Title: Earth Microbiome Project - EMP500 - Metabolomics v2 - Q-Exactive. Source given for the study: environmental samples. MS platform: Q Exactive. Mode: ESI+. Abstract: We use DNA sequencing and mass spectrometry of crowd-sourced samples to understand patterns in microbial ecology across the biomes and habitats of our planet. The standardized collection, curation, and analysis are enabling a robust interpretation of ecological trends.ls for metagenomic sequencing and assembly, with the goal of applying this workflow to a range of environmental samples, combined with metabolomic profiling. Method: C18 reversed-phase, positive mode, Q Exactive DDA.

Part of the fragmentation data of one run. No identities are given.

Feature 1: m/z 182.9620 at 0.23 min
162.994 1.00
134.999 0.94
153.009 0.62
172.978 0.16
116.988 0.11
144.983 0.09
105.003 0.04

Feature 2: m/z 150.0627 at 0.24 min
128.019 1.00
100.024 0.55
150.063 0.34
105.003 0.29
106.037 0.24
118.035 0.19
146.030 0.18
86.993 0.10
110.009 0.10
82.014 0.08
123.014 0.07
132.102 0.06
105.033 0.06
68.982 0.05
88.076 0.03
70.065 0.02

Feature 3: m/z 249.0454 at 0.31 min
147.014 1.00
129.003 0.54
189.024 0.53
249.045 0.43
143.019 0.41
173.029 0.32
155.019 0.32
161.029 0.27
159.014 0.25
177.024 0.17
171.014 0.15
119.019 0.13
112.896 0.10
131.019 0.10
185.029 0.08
207.035 0.07
101.008 0.06
221.051 0.05
183.013 0.05
231.035 0.05
153.003 0.04
167.019 0.04

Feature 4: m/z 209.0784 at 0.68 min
209.079 1.00
71.049 0.33
177.055 0.33
191.117 0.30
139.123 0.24
203.938 0.23
148.111 0.18
192.138 0.17
94.065 0.16
120.081 0.16
126.091 0.15
125.071 0.14
149.108 0.14
55.018 0.12
149.096 0.11
97.937 0.10
59.999 0.10

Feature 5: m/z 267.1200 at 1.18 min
267.120 1.00
197.012 0.22
159.021 0.08
230.733 0.07
70.079 0.06
70.065 0.06
50.963 0.06

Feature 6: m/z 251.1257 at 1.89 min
251.125 1.00
151.122 0.07
134.091 0.06
241.793 0.06
125.095 0.06
131.863 0.06

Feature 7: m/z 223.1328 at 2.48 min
223.130 1.00
163.112 0.55
205.123 0.48
177.127 0.39
109.065 0.35
205.083 0.35
139.076 0.35
111.080 0.33
99.044 0.30
107.086 0.29
121.065 0.29
95.049 0.28
135.080 0.28
95.085 0.28
165.091 0.24
81.070 0.22
159.117 0.20
105.070 0.19
137.096 0.19
85.065 0.19
127.075 0.19
55.018 0.18

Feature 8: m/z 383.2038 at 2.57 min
383.206 1.00
365.194 0.14
234.990 0.05
239.036 0.05
307.153 0.05
292.068 0.05
125.937 0.04
216.981 0.04
162.160 0.04
70.065 0.04

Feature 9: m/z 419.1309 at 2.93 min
192.039 1.00
419.130 0.43
261.719 0.06
329.206 0.06
145.959 0.06

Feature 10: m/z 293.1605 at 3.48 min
137.046 1.00
293.165 0.60
149.096 0.12
275.199 0.11
99.044 0.10
107.086 0.10
127.112 0.10
147.117 0.09
93.070 0.09
71.049 0.09
139.112 0.08
171.117 0.08
109.065 0.08
81.070 0.08
95.085 0.07
119.085 0.07
163.111 0.06
125.096 0.06
123.080 0.06
69.070 0.06
133.101 0.05
105.070 0.05

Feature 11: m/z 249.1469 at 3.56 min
249.146 1.00
191.107 0.11
231.138 0.11
135.080 0.10
131.085 0.10
81.070 0.09
189.127 0.09
121.065 0.09
99.044 0.08
93.070 0.08
171.116 0.08
147.117 0.08
161.096 0.08
145.101 0.07
105.070 0.07
121.101 0.07
163.112 0.07
133.101 0.07
213.127 0.06
119.085 0.06
197.012 0.06
109.065 0.06

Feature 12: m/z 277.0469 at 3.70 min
277.047 1.00
93.070 0.10
109.101 0.09
121.101 0.08
133.101 0.08
95.086 0.08
107.085 0.07
149.096 0.06
123.080 0.06
145.101 0.05
111.080 0.05
119.086 0.05
81.070 0.05
259.169 0.05
125.060 0.05
105.070 0.05
167.106 0.05
159.117 0.04
161.096 0.04
147.117 0.04
121.064 0.04
69.070 0.04
